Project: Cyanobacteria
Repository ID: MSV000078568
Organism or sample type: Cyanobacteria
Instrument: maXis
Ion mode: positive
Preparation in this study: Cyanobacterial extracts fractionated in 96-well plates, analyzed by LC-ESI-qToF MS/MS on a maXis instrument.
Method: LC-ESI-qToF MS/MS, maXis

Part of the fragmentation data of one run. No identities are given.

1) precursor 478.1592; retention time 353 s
{121.1018, 8211}
{153.0839, 5823}
{158.1120, 6270}
{162.9368, 5971}
{184.1227, 6570}
{235.1771, 6870}
{261.2064, 6570}
{270.9882, 7317}
{296.1918, 7764}
{327.2028, 6870}
{331.1990, 5971}
{333.1826, 7764}
{344.2583, 10000}
{346.2556, 7764}
{366.2394, 10000}
{422.1485, 6870}
{444.2563, 7317}
{453.4243, 5971}
{459.1746, 7764}
{476.1915, 7169}
{476.3062, 6717}
{476.3478, 7464}

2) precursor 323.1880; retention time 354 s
{137.1325, 3262}
{166.1218, 3262}
{175.0289, 3262}
{199.1726, 3406}
{201.1261, 3190}
{205.0645, 3116}
{210.1559, 3914}
{218.0715, 3262}
{220.1065, 4058}
{221.1527, 3624}
{223.2079, 3480}
{227.0230, 3190}
{230.1968, 3406}
{254.9323, 3406}
{258.0711, 3262}
{277.2239, 3116}
{285.0669, 3116}
{285.2769, 4058}
{300.0497, 3406}
{300.1876, 4420}
{300.9603, 4784}
{321.2011, 10000}

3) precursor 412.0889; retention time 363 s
{103.0401, 1103}
{129.0581, 1432}
{158.0018, 1267}
{173.0720, 1220}
{180.0578, 1127}
{189.1373, 1314}
{199.1528, 1127}
{222.1126, 2394}
{223.8592, 1361}
{242.0923, 1150}
{263.0876, 1173}
{307.2504, 1103}
{312.1945, 1173}
{330.2013, 7604}
{331.2084, 2018}
{347.1705, 1197}
{352.2736, 1643}
{360.1801, 1361}
{375.6815, 1385}
{410.0592, 1127}
{410.1285, 10000}
{410.4046, 1267}

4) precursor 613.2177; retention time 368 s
{135.0784, 231}
{155.9681, 193}
{205.0854, 197}
{235.1348, 202}
{253.1347, 236}
{295.2207, 212}
{300.1709, 414}
{301.1411, 1748}
{302.1444, 515}
{331.2214, 193}
{332.1613, 197}
{333.1870, 197}
{335.1245, 10000}
{336.1278, 3037}
{337.1346, 371}
{338.1495, 501}
{377.2344, 221}
{396.8236, 207}
{397.0892, 260}
{458.1060, 221}
{487.1658, 294}
{610.5941, 221}

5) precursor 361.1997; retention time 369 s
{105.0719, 1640}
{109.1073, 1517}
{119.0873, 1362}
{173.0814, 1517}
{181.9989, 1362}
{226.9483, 2538}
{240.0785, 1549}
{247.1713, 1640}
{258.9190, 1888}
{260.1466, 1610}
{295.2205, 2971}
{297.2237, 1455}
{301.1405, 10000}
{302.1371, 2911}
{303.2256, 1579}
{305.1279, 4273}
{308.1444, 1394}
{316.2475, 1455}
{338.1296, 1734}
{338.6749, 1424}
{359.1466, 3654}
{359.2164, 5911}

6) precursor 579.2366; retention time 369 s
{133.9937, 365}
{281.1570, 365}
{295.1885, 424}
{295.2227, 1349}
{296.2362, 764}
{300.2086, 382}
{301.1401, 10000}
{301.1849, 356}
{302.1431, 2451}
{303.0317, 382}
{303.1436, 721}
{305.1301, 594}
{307.2244, 687}
{337.1498, 432}
{345.1499, 390}
{346.9969, 356}
{407.0225, 348}
{456.2339, 407}
{476.3658, 348}
{545.6580, 390}
{577.2829, 390}
{577.3516, 373}

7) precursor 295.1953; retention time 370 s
{109.0968, 2094}
{135.1129, 1880}
{140.9236, 2521}
{149.0223, 1880}
{160.1335, 10000}
{163.1640, 2009}
{183.1467, 2052}
{193.1537, 1838}
{194.1199, 2137}
{198.1267, 2350}
{204.8822, 2437}
{211.9799, 2009}
{214.9858, 2009}
{223.0653, 2395}
{237.2290, 1880}
{252.9793, 2137}
{257.2481, 2222}
{261.1423, 2137}
{278.2087, 1880}
{293.1284, 1838}
{293.1609, 2094}
{293.2455, 3933}

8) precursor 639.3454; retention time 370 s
{125.1419, 6368}
{128.0589, 5715}
{214.1173, 5715}
{301.1338, 5715}
{305.1479, 5715}
{331.2282, 6236}
{347.2487, 5847}
{355.1684, 6496}
{357.2018, 5847}
{358.2339, 5847}
{359.2260, 5975}
{360.2182, 5847}
{363.2476, 5587}
{371.1644, 8447}
{412.8069, 5327}
{437.1476, 6496}
{467.3586, 5847}
{501.9164, 5975}
{523.2536, 6368}
{553.2995, 10000}
{637.3553, 5587}
{637.4100, 6108}

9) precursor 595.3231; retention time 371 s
{133.0579, 4199}
{135.0020, 4601}
{154.9879, 4900}
{201.0725, 3799}
{201.1233, 4398}
{243.1245, 3699}
{249.9126, 3600}
{279.0590, 3600}
{295.2271, 3500}
{301.1675, 3899}
{302.1351, 4199}
{307.2229, 3799}
{317.1097, 10000}
{319.2193, 3500}
{338.1916, 3999}
{417.6558, 5000}
{427.2454, 5100}
{458.9404, 4199}
{491.1916, 3999}
{503.7992, 3899}
{509.2741, 5699}
{592.4313, 4099}

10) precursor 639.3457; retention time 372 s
{199.0943, 2111}
{226.9440, 2151}
{240.9673, 1832}
{288.9233, 2430}
{301.1433, 2908}
{317.1683, 1952}
{335.1181, 1832}
{345.2351, 2469}
{359.1395, 1912}
{359.2187, 3783}
{360.2149, 2589}
{361.2333, 10000}
{362.2463, 1912}
{363.2462, 8325}
{364.2453, 3185}
{365.2433, 2351}
{425.8446, 2351}
{459.6829, 1952}
{472.5652, 2190}
{545.0078, 1952}
{546.8254, 1991}
{635.4595, 3306}

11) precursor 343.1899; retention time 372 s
{121.0955, 471}
{124.1447, 627}
{131.0893, 736}
{137.0651, 507}
{159.1221, 760}
{160.1352, 639}
{177.0539, 507}
{185.8657, 482}
{192.0301, 543}
{205.1189, 567}
{209.0500, 507}
{209.1565, 603}
{227.1613, 627}
{231.2065, 531}
{239.1362, 615}
{266.1370, 543}
{293.0742, 772}
{301.1409, 10000}
{302.1441, 1725}
{302.2115, 555}
{336.1570, 579}
{341.2092, 688}

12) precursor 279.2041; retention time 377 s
{95.0851, 674}
{107.0843, 639}
{109.1025, 1382}
{110.1073, 592}
{112.1207, 616}
{128.9726, 511}
{137.1328, 546}
{147.1151, 569}
{149.0232, 10000}
{150.0238, 987}
{173.8992, 546}
{175.1504, 604}
{177.1626, 604}
{191.1779, 534}
{200.9911, 697}
{205.0891, 604}
{206.0405, 523}
{237.1161, 511}
{243.2087, 523}
{258.0940, 778}
{263.2355, 511}
{277.2159, 987}

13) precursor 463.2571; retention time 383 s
{125.0931, 4261}
{156.0809, 6018}
{193.1208, 4261}
{194.9916, 5556}
{197.1508, 4444}
{222.9617, 6667}
{232.1272, 5000}
{252.1417, 5832}
{259.9127, 4075}
{337.2012, 4168}
{338.1921, 4537}
{367.2044, 4075}
{375.2122, 4354}
{377.1942, 10000}
{378.1818, 4261}
{382.1971, 4537}
{385.2293, 6481}
{387.2502, 4354}
{413.3534, 4537}
{420.0222, 4168}
{433.0272, 4168}
{458.9283, 4910}

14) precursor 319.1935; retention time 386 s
{149.0420, 2116}
{160.1327, 2403}
{161.0455, 2019}
{229.9589, 2067}
{231.1672, 2163}
{233.0678, 2211}
{241.1002, 2837}
{242.1982, 2403}
{245.0473, 2211}
{248.1203, 2452}
{268.1435, 3462}
{273.2699, 2259}
{277.1880, 2308}
{283.2061, 2067}
{284.2651, 2211}
{289.2088, 5143}
{291.1971, 2500}
{301.2074, 2308}
{314.2201, 3029}
{317.1188, 5143}
{317.1667, 2403}
{317.2087, 10000}

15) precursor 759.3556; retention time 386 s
{135.0114, 1492}
{247.0496, 1257}
{286.1007, 2435}
{309.1374, 1178}
{317.2145, 1414}
{331.2505, 1205}
{335.2312, 1178}
{363.2544, 2853}
{367.1091, 1126}
{370.2202, 1205}
{391.2548, 1283}
{396.2610, 1335}
{441.3098, 1362}
{448.9412, 1230}
{466.2287, 1126}
{535.2759, 1309}
{551.8433, 1126}
{632.3284, 10000}
{632.4027, 1205}
{633.3315, 5968}
{646.3372, 1466}
{692.7805, 1151}

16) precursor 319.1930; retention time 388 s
{91.0544, 3973}
{119.0874, 3426}
{145.0683, 3564}
{147.1172, 3426}
{158.9992, 4178}
{160.1135, 3493}
{174.1380, 3082}
{188.0640, 3698}
{217.1884, 3357}
{237.2630, 3426}
{245.0614, 4044}
{263.2722, 3493}
{264.1672, 3493}
{266.9231, 3220}
{273.1811, 3220}
{280.2205, 3082}
{287.9063, 3082}
{289.2126, 7054}
{317.0479, 3357}
{317.0965, 3698}
{317.2086, 10000}
{317.3314, 3493}

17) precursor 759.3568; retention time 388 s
{173.0946, 1005}
{268.0912, 1532}
{269.1054, 972}
{287.1081, 824}
{319.2162, 939}
{321.2135, 758}
{341.2080, 791}
{359.1848, 857}
{364.1605, 774}
{367.0594, 791}
{370.2209, 939}
{387.2351, 857}
{402.2321, 741}
{412.2699, 774}
{415.1229, 923}
{422.8282, 791}
{448.2079, 758}
{535.2756, 906}
{537.1539, 840}
{632.3306, 10000}
{633.3328, 5764}
{646.3497, 873}

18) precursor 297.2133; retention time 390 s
{109.0980, 949}
{121.0649, 1072}
{121.1013, 1442}
{123.1119, 1775}
{135.1162, 1810}
{137.1318, 931}
{153.1257, 6064}
{155.1467, 1107}
{169.1567, 1388}
{181.1262, 1002}
{183.1352, 3269}
{183.1820, 1143}
{214.9161, 1037}
{233.2240, 3147}
{234.2309, 1195}
{243.2078, 1300}
{244.2134, 914}
{251.2333, 2812}
{261.2180, 3655}
{279.1857, 931}
{279.2303, 10000}
{280.2387, 1530}

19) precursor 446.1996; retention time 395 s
{121.0657, 9702}
{149.0981, 8186}
{163.1456, 7273}
{193.1569, 8339}
{203.1464, 7730}
{238.0732, 6671}
{242.9267, 7425}
{279.1844, 6671}
{298.3127, 7273}
{301.1752, 7273}
{303.2471, 8789}
{320.1257, 7121}
{351.8847, 9854}
{355.2518, 8484}
{363.2516, 10000}
{374.1228, 9093}
{391.2592, 7121}
{415.2385, 7121}
{443.2618, 8186}
{443.2973, 7730}
{444.2232, 7578}
{444.3305, 9854}

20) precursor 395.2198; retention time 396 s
{159.0770, 164}
{159.1222, 167}
{193.0102, 157}
{193.0931, 185}
{194.0842, 174}
{206.9983, 167}
{213.1667, 157}
{257.0817, 161}
{267.1736, 161}
{291.2308, 164}
{308.1308, 167}
{311.3383, 178}
{319.2252, 185}
{331.2070, 195}
{331.2598, 10000}
{331.8026, 164}
{332.2632, 2524}
{349.2766, 171}
{354.1872, 171}
{357.2285, 174}
{364.0201, 209}
{393.2072, 956}

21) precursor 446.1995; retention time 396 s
{105.0671, 5758}
{121.0627, 7881}
{126.0965, 7577}
{143.0932, 6969}
{171.1187, 7273}
{175.0766, 8943}
{178.1172, 5758}
{197.1340, 6670}
{206.1090, 6819}
{212.9227, 6366}
{323.2208, 7881}
{333.2379, 6062}
{339.2467, 6515}
{363.2651, 8639}
{364.2328, 5912}
{377.1611, 10000}
{378.9871, 6062}
{410.1640, 7577}
{410.2626, 6366}
{441.7237, 6670}
{443.3200, 6366}
{444.3493, 7123}

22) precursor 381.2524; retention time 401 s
{94.0667, 771}
{131.0817, 644}
{136.1126, 1662}
{162.0977, 526}
{176.9557, 551}
{178.1546, 678}
{187.1485, 712}
{199.0160, 509}
{205.1620, 594}
{213.1028, 5162}
{214.1034, 1339}
{255.1483, 4257}
{256.1509, 1162}
{283.2399, 492}
{297.1956, 2815}
{301.1393, 1068}
{305.0925, 585}
{339.2426, 10000}
{340.2473, 2281}
{341.2382, 551}
{379.2323, 814}
{379.2935, 721}

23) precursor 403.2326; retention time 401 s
{106.9198, 3669}
{129.0495, 3502}
{187.1105, 3836}
{204.1174, 5334}
{220.9847, 5167}
{258.9740, 3918}
{271.2184, 3669}
{279.0830, 4002}
{283.2365, 4500}
{283.2599, 4251}
{290.2069, 4166}
{306.8960, 3669}
{320.9216, 4418}
{322.2454, 3751}
{323.2167, 10000}
{345.3133, 3751}
{360.1172, 4418}
{361.1941, 3836}
{365.1450, 3502}
{383.2952, 3502}
{385.2297, 3836}
{401.2165, 4333}

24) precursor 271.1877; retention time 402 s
{95.0858, 7466}
{109.0997, 6382}
{111.1138, 5780}
{151.1482, 6864}
{156.0771, 6984}
{158.9642, 7225}
{177.1336, 6021}
{191.1078, 5780}
{197.1900, 10000}
{201.0871, 5901}
{205.0394, 6382}
{205.1933, 6864}
{207.1044, 5901}
{210.0497, 6743}
{217.0069, 6141}
{224.1220, 6864}
{225.9516, 5780}
{230.1189, 7225}
{240.1467, 5780}
{241.1622, 6623}
{243.1964, 5539}
{247.0716, 6503}

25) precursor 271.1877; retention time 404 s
{109.0970, 5675}
{118.9377, 6892}
{123.0785, 5403}
{133.1017, 6351}
{137.1279, 5675}
{158.9596, 7298}
{161.1313, 5810}
{169.1542, 5810}
{173.8257, 8243}
{176.0072, 5810}
{177.1599, 5538}
{179.1400, 10000}
{185.8957, 6079}
{193.0572, 5810}
{197.1912, 7161}
{223.2054, 5944}
{227.9207, 5538}
{240.1311, 6079}
{254.2693, 5944}
{263.0593, 5675}
{264.9828, 8243}
{269.1415, 7836}

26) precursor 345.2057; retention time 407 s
{74.0565, 3577}
{143.0860, 3178}
{179.1702, 3510}
{185.0393, 2982}
{187.1129, 3378}
{221.1471, 2717}
{244.0937, 3112}
{251.2073, 2982}
{255.2409, 2783}
{267.1929, 2982}
{273.1218, 3510}
{277.1514, 3643}
{278.1360, 3311}
{279.1989, 2717}
{286.3128, 4835}
{287.2078, 3311}
{301.2334, 2848}
{309.1548, 2717}
{329.2430, 3048}
{336.1314, 2982}
{343.2206, 10000}
{343.2675, 4241}

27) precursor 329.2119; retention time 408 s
{111.0781, 3405}
{121.1042, 4203}
{123.0122, 4057}
{139.1086, 3841}
{143.0626, 3912}
{144.1447, 3551}
{145.0994, 3551}
{149.0250, 3769}
{161.1425, 4419}
{186.0964, 3841}
{197.8777, 3405}
{201.0954, 3260}
{213.1376, 3478}
{231.1503, 6375}
{239.2470, 3696}
{269.0446, 3623}
{285.8842, 3623}
{286.3049, 6811}
{287.3100, 5071}
{326.3724, 10000}
{327.1903, 4639}
{327.3831, 5291}

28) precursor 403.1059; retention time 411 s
{111.1133, 729}
{113.0573, 454}
{121.1020, 485}
{129.0529, 612}
{143.0688, 1077}
{143.1413, 1031}
{175.0959, 1163}
{181.1198, 449}
{187.1467, 770}
{197.0772, 663}
{205.1556, 1005}
{223.1672, 3459}
{237.1818, 449}
{251.1981, 587}
{255.1944, 1025}
{269.2076, 1281}
{283.2256, 1576}
{301.2361, 2449}
{309.2036, 1495}
{323.2179, 10000}
{324.2190, 2474}
{401.2328, 653}

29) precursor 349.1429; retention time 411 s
{123.1137, 5582}
{136.9719, 4418}
{149.0881, 6508}
{150.9548, 6741}
{177.1598, 5929}
{181.1183, 5349}
{188.1539, 4534}
{191.1460, 5000}
{205.1660, 8950}
{205.1901, 4534}
{206.1631, 6280}
{225.0639, 4534}
{229.1899, 5000}
{251.2073, 10000}
{265.1867, 4651}
{269.0890, 4884}
{278.9030, 5463}
{299.7607, 5463}
{309.2087, 6280}
{322.9059, 6161}
{347.2143, 5230}
{347.2579, 8138}

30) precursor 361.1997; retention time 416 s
{142.9528, 7589}
{152.1035, 8144}
{158.9641, 6665}
{172.9899, 6480}
{175.0924, 8144}
{192.1128, 7220}
{212.1192, 6665}
{213.0853, 6850}
{240.1896, 8514}
{254.9137, 6480}
{261.0558, 7035}
{285.2790, 7405}
{299.1548, 7589}
{299.2030, 7405}
{307.1152, 10000}
{309.1758, 6480}
{316.0461, 8699}
{359.1282, 7959}
{359.2118, 5370}
{359.3469, 7035}

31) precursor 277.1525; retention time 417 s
{123.1139, 3347}
{129.0699, 1967}
{133.0995, 1925}
{137.0578, 10000}
{143.1553, 2175}
{147.0776, 2260}
{149.0203, 6108}
{149.1248, 1882}
{175.1137, 1967}
{181.1306, 2427}
{203.1821, 1925}
{205.1272, 1882}
{207.1388, 1882}
{213.9316, 1841}
{221.1889, 1967}
{222.1933, 1841}
{223.1491, 2218}
{231.1731, 2888}
{235.1382, 2218}
{249.1906, 2218}
{275.1024, 3223}
{275.2185, 1882}

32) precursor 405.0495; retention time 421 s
{115.0684, 4367}
{121.0979, 4199}
{133.9848, 5293}
{135.0070, 4621}
{135.0394, 10000}
{163.1584, 3949}
{165.1698, 4704}
{182.9912, 3949}
{197.1232, 5712}
{263.1664, 8991}
{277.1735, 6974}
{286.1978, 4367}
{297.2485, 4453}
{307.1716, 4789}
{361.1792, 4621}
{361.2284, 6388}
{367.1593, 3949}
{381.2394, 4285}
{388.2642, 5630}
{389.1960, 3866}
{403.1872, 4117}
{403.2460, 4199}

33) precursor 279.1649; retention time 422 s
{95.0845, 5064}
{109.0992, 5519}
{123.0830, 3376}
{137.1328, 7402}
{149.0227, 4677}
{150.0278, 3116}
{153.9620, 3376}
{162.9774, 3182}
{175.1509, 3505}
{181.1601, 3635}
{193.9070, 3116}
{203.0982, 3376}
{206.0378, 3571}
{217.1932, 10000}
{235.2044, 9154}
{243.2151, 3053}
{244.0194, 2987}
{254.0776, 3182}
{259.0796, 4286}
{268.1764, 3571}
{271.1397, 3571}
{277.2138, 3182}

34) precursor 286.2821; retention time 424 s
{102.9960, 1948}
{109.0992, 1470}
{139.1111, 1360}
{160.9901, 1433}
{166.1992, 1838}
{175.1505, 2059}
{186.1536, 1802}
{191.1770, 1654}
{204.1572, 1470}
{218.9309, 1617}
{220.9362, 3014}
{229.1902, 1617}
{242.1055, 1360}
{243.1251, 1654}
{248.1675, 1580}
{257.2957, 1765}
{259.8969, 1470}
{268.2988, 3235}
{271.2086, 1580}
{284.2318, 1507}
{284.2942, 2426}
{284.3303, 10000}

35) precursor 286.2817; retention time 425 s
{97.0274, 1864}
{128.1493, 2006}
{131.0417, 2078}
{152.1529, 1972}
{169.1932, 1505}
{185.1371, 1648}
{189.1682, 1577}
{191.1759, 3584}
{209.0475, 1613}
{211.1470, 1541}
{213.1263, 1648}
{220.9360, 2724}
{222.9026, 1900}
{227.1467, 2544}
{234.9369, 1541}
{241.1778, 1900}
{243.1687, 1684}
{253.1984, 1792}
{262.1407, 1684}
{265.9070, 1684}
{284.2935, 2472}
{284.3306, 10000}

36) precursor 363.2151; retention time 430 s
{158.9650, 491}
{160.9926, 443}
{171.1189, 635}
{174.1382, 491}
{191.0666, 462}
{195.0613, 423}
{201.1295, 626}
{213.0246, 452}
{226.0385, 500}
{226.9530, 808}
{254.2030, 452}
{279.2127, 414}
{281.2777, 443}
{286.3155, 789}
{287.3398, 452}
{298.1718, 500}
{299.2103, 520}
{301.2098, 510}
{317.0661, 433}
{338.1120, 414}
{360.2282, 549}
{361.2341, 10000}

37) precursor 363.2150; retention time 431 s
{95.0852, 667}
{121.0650, 608}
{128.1290, 608}
{134.0722, 593}
{143.0838, 756}
{158.9617, 741}
{173.0738, 771}
{177.1261, 741}
{185.1289, 667}
{211.2105, 815}
{255.1681, 608}
{263.1627, 652}
{285.1315, 652}
{297.2071, 756}
{323.1030, 741}
{325.2137, 1008}
{328.2195, 741}
{335.0639, 697}
{345.1505, 726}
{348.2699, 741}
{361.1767, 978}
{361.2338, 10000}

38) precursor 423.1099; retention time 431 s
{121.1050, 552}
{143.0886, 812}
{145.0994, 722}
{159.1116, 1124}
{186.1427, 692}
{187.1502, 572}
{191.0665, 582}
{205.1619, 572}
{224.0595, 562}
{299.2515, 542}
{325.2113, 692}
{339.2103, 612}
{343.2240, 10000}
{344.2259, 2167}
{346.2640, 572}
{347.2673, 592}
{365.2805, 792}
{381.3046, 722}
{383.2898, 823}
{389.3291, 562}
{408.3529, 592}
{421.2919, 1263}

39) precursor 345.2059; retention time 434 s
{105.0352, 530}
{119.0830, 736}
{125.0931, 607}
{144.1017, 762}
{145.0985, 917}
{150.1346, 620}
{166.1349, 724}
{210.0841, 556}
{231.0583, 724}
{260.2110, 736}
{261.2166, 646}
{262.8559, 556}
{272.1724, 543}
{282.9081, 517}
{285.1850, 762}
{301.2301, 607}
{307.2365, 724}
{315.2259, 1809}
{329.2401, 852}
{343.2225, 10000}
{343.2750, 581}
{343.3376, 646}

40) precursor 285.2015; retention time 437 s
{90.9994, 10000}
{95.0871, 7464}
{117.9590, 6510}
{123.1316, 6031}
{129.9892, 6031}
{157.1003, 6191}
{169.1543, 6350}
{188.9164, 6191}
{191.1765, 6985}
{193.1983, 6350}
{214.0246, 6985}
{215.1759, 9366}
{231.1281, 6510}
{232.0091, 7464}
{237.0948, 8258}
{243.2337, 7464}
{243.8889, 7144}
{263.0659, 7144}
{269.2461, 6350}
{270.0302, 8098}
{283.1259, 6191}
{283.2901, 7938}

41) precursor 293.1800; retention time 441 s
{95.0812, 3624}
{122.0915, 4159}
{127.1151, 4296}
{129.0900, 3423}
{140.1077, 3288}
{147.1220, 3220}
{149.0185, 5636}
{158.9631, 4429}
{159.1121, 3355}
{160.1306, 10000}
{161.1331, 3490}
{171.1368, 3624}
{176.1532, 3624}
{179.1516, 4095}
{211.0484, 3693}
{226.9468, 3154}
{231.2095, 3288}
{249.2207, 3154}
{250.9362, 3624}
{254.9422, 3220}
{262.1660, 3288}
{273.2130, 7651}

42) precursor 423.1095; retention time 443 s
{92.0291, 587}
{115.0490, 561}
{119.1026, 961}
{134.1044, 574}
{145.1004, 841}
{149.1343, 561}
{261.1458, 534}
{268.1794, 534}
{315.2013, 641}
{317.1400, 828}
{341.0300, 694}
{343.2227, 10000}
{343.2757, 668}
{344.2266, 2336}
{347.2419, 761}
{357.2380, 1041}
{374.8462, 627}
{381.1942, 561}
{381.2330, 801}
{382.2593, 547}
{421.2521, 2803}
{421.3240, 561}

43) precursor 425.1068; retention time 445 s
{121.0976, 627}
{124.1158, 699}
{167.1108, 756}
{245.1268, 627}
{259.0184, 627}
{265.1932, 784}
{279.2088, 799}
{301.1920, 613}
{305.2838, 714}
{319.2979, 613}
{343.2217, 10000}
{344.2256, 2881}
{356.2185, 714}
{365.1862, 685}
{376.7398, 742}
{379.3084, 656}
{385.2267, 1884}
{386.2293, 656}
{405.2504, 585}
{405.9957, 699}
{422.2636, 1270}
{423.1504, 1498}

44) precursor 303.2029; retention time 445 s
{97.0994, 465}
{107.0849, 848}
{121.0994, 1345}
{125.0944, 546}
{125.1315, 478}
{135.1163, 1489}
{137.1311, 790}
{139.1103, 546}
{143.1068, 695}
{149.1319, 1566}
{151.1491, 442}
{153.1256, 695}
{163.1465, 1439}
{199.1673, 555}
{219.2096, 9116}
{220.2134, 1349}
{237.2199, 9111}
{238.2236, 1702}
{283.2616, 10000}
{284.2660, 2405}
{285.2664, 469}
{301.1334, 442}

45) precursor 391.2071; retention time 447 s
{113.0962, 476}
{156.1398, 612}
{180.0638, 515}
{186.0506, 621}
{195.1253, 466}
{237.2174, 505}
{262.1745, 728}
{281.2978, 476}
{287.3162, 505}
{289.2959, 515}
{323.2557, 10000}
{324.2556, 2689}
{325.2594, 981}
{333.2746, 631}
{336.6721, 515}
{347.2720, 534}
{351.1909, 495}
{374.3002, 621}
{375.2281, 466}
{388.2504, 806}
{389.2612, 3737}
{389.3764, 476}

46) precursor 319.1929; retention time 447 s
{119.0854, 3630}
{129.9893, 3984}
{146.0671, 3807}
{173.0268, 4958}
{177.1249, 9384}
{177.1681, 4604}
{189.1655, 4249}
{191.1409, 7614}
{215.1819, 4869}
{219.2078, 4249}
{237.2227, 3807}
{238.2175, 5843}
{252.9736, 4604}
{257.1904, 4072}
{260.0092, 4604}
{265.1451, 4161}
{275.1581, 4781}
{283.2636, 10000}
{284.2723, 4072}
{296.1893, 3807}
{302.7484, 5577}
{317.2114, 3718}

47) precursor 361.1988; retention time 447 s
{155.0973, 7186}
{171.1189, 5212}
{189.1244, 4930}
{192.1124, 10000}
{195.0919, 5634}
{220.1013, 6622}
{223.1291, 5494}
{233.1107, 5212}
{254.0571, 5355}
{259.2462, 6480}
{260.0638, 7326}
{293.1625, 6058}
{299.2310, 5212}
{319.2273, 5776}
{321.1498, 5494}
{328.2629, 6340}
{359.1316, 5634}
{359.2042, 6480}
{359.2532, 6622}

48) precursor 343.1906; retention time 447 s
{116.9240, 4456}
{119.0810, 5301}
{135.0370, 5661}
{135.1156, 4456}
{160.1405, 4456}
{171.1189, 6624}
{186.9527, 5059}
{239.1427, 4335}
{240.2301, 5661}
{247.1312, 4214}
{295.3408, 4456}
{299.1554, 3733}
{301.1559, 5783}
{320.2413, 6988}
{320.7454, 10000}
{321.2533, 4699}
{328.2052, 4816}
{333.1838, 5059}
{339.9804, 4938}
{341.2142, 5059}
{341.2678, 3011}
{341.2987, 5900}

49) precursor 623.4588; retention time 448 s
{111.0384, 191}
{165.1288, 160}
{217.0656, 172}
{237.0152, 207}
{260.7220, 172}
{285.0577, 160}
{311.1701, 156}
{315.1805, 168}
{319.2217, 1057}
{320.2230, 706}
{321.2391, 10000}
{321.2833, 234}
{322.2422, 3545}
{323.2537, 3787}
{324.2568, 760}
{324.3024, 164}
{343.2211, 175}
{363.2428, 164}
{416.8604, 179}
{528.7949, 172}
{578.2376, 164}
{583.8730, 164}

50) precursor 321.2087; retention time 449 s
{135.1203, 167}
{137.0618, 190}
{177.1269, 376}
{178.1308, 331}
{219.1718, 230}
{248.8421, 156}
{257.9282, 196}
{275.1990, 287}
{277.1752, 433}
{302.2239, 175}
{319.1389, 204}
{319.2249, 10000}

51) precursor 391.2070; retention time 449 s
{119.0876, 2905}
{135.0001, 2290}
{147.1175, 2513}
{149.0229, 2401}
{159.1150, 2458}
{165.0854, 2178}
{172.0051, 2235}
{178.0660, 2681}
{187.1188, 2905}
{187.1460, 2626}
{207.9301, 2905}
{262.1790, 6985}
{263.1759, 2290}
{276.8342, 2346}
{292.2376, 2513}
{321.2387, 7985}
{322.2368, 2346}
{323.2516, 10000}
{324.2595, 2346}
{324.2867, 2235}
{350.2559, 3015}
{374.2346, 2458}

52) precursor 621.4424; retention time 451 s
{130.0845, 105}
{138.1436, 105}
{149.0947, 113}
{179.1412, 105}
{286.2043, 105}
{319.2256, 317}
{320.2309, 121}
{321.2392, 10000}
{322.2415, 2688}
{323.2544, 3782}
{324.2567, 669}
{495.3245, 113}
{618.4194, 117}

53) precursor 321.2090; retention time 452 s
{163.1149, 433}
{177.1261, 1490}
{187.1102, 483}
{193.1594, 508}
{204.7942, 391}
{238.2307, 441}
{249.1680, 499}
{255.1647, 541}
{257.1868, 616}
{265.1123, 441}
{273.7041, 474}
{275.0488, 491}
{284.2627, 866}
{285.2655, 424}
{285.9582, 424}
{297.1724, 449}
{302.6786, 449}
{305.2491, 416}
{310.2346, 666}
{312.2269, 449}
{319.1364, 965}
{319.2250, 10000}

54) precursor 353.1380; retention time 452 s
{135.9539, 2543}
{151.0649, 2317}
{163.1047, 2317}
{175.1503, 2260}
{189.0139, 10000}
{205.0933, 2034}
{239.2316, 3447}
{247.2059, 2203}
{252.1195, 2034}
{269.0434, 2485}
{271.0946, 6947}
{271.2934, 2429}
{272.1054, 3050}
{277.1150, 2203}
{295.2172, 2090}
{299.1720, 2655}
{314.1177, 2543}
{326.2755, 2712}
{331.3017, 2543}
{335.2914, 2146}
{351.2239, 2317}
{351.2767, 2543}

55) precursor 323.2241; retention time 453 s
{67.0219, 566}
{77.9697, 492}
{128.9184, 436}
{129.9914, 483}
{139.1227, 446}
{142.0788, 446}
{161.0951, 613}
{177.1318, 872}
{191.1214, 464}
{210.9445, 455}
{223.1698, 427}
{258.1963, 594}
{261.1427, 436}
{261.2649, 529}
{267.2679, 659}
{275.2008, 548}
{277.2179, 446}
{279.2310, 455}
{307.2628, 511}
{321.1531, 752}
{321.1923, 1012}
{321.2390, 10000}

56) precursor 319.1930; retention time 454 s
{123.1183, 2241}
{151.0822, 3278}
{159.1173, 3607}
{161.0955, 2132}
{161.1315, 2514}
{165.1313, 2733}
{177.1267, 2952}
{209.1165, 3170}
{209.1539, 2296}
{217.1681, 3718}
{223.1699, 2514}
{227.0626, 2186}
{234.8972, 2733}
{275.2017, 2841}
{276.2152, 3389}
{277.1783, 2841}
{283.2591, 4155}
{294.8861, 2624}
{317.0872, 2296}
{317.1156, 2733}
{317.1402, 2241}
{317.2080, 10000}

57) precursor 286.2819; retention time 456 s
{116.0629, 6024}
{127.1467, 5422}
{137.1375, 4821}
{150.1348, 4940}
{156.1099, 4339}
{164.0847, 4821}
{199.1675, 4339}
{211.1730, 6148}
{225.8739, 4217}
{229.2204, 5060}
{242.1210, 5542}
{247.0842, 4339}
{247.8886, 4578}
{252.1578, 6024}
{267.1673, 5542}
{268.2741, 4940}
{275.8979, 4701}
{277.7019, 4217}
{284.2869, 8558}
{284.3289, 10000}

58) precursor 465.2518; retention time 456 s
{121.1066, 5480}
{129.0586, 4711}
{147.1150, 3749}
{221.1474, 3940}
{224.0598, 4711}
{265.0219, 3749}
{271.0873, 3845}
{296.1002, 10000}
{297.0819, 4327}
{329.1682, 3749}
{331.2363, 3749}
{352.1664, 3845}
{353.1641, 3940}
{359.2229, 4422}
{375.1917, 3749}
{387.2486, 7981}
{388.2503, 3845}
{400.1643, 4327}
{400.8093, 6153}
{409.2354, 7499}
{428.2834, 5000}
{445.2773, 3749}

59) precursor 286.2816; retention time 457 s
{112.0850, 5976}
{122.0940, 5713}
{151.1533, 4935}
{157.1210, 5976}
{166.1737, 6101}
{183.1339, 5065}
{201.0817, 6361}
{202.8659, 4544}
{216.1784, 5456}
{217.1595, 5976}
{221.1950, 6882}
{222.1904, 5065}
{228.9074, 8444}
{241.1532, 5713}
{241.1872, 5976}
{243.2092, 4544}
{248.2085, 4935}
{253.1131, 6101}
{262.1408, 7402}
{283.1296, 5583}
{284.2750, 5065}
{284.3276, 10000}

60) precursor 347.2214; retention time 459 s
{125.9918, 6501}
{126.0074, 4626}
{150.0593, 4626}
{160.1305, 5000}
{171.9216, 5000}
{197.1204, 5873}
{226.0176, 5248}
{232.2155, 5499}
{275.2309, 4874}
{284.1918, 8002}
{285.1351, 8248}
{286.6961, 8248}
{299.1932, 4874}
{300.7577, 6501}
{304.1730, 4874}
{311.2440, 4749}
{325.3532, 5499}
{329.2371, 4749}
{343.9800, 6250}
{344.2236, 10000}
{345.1970, 5622}
{345.2363, 8002}
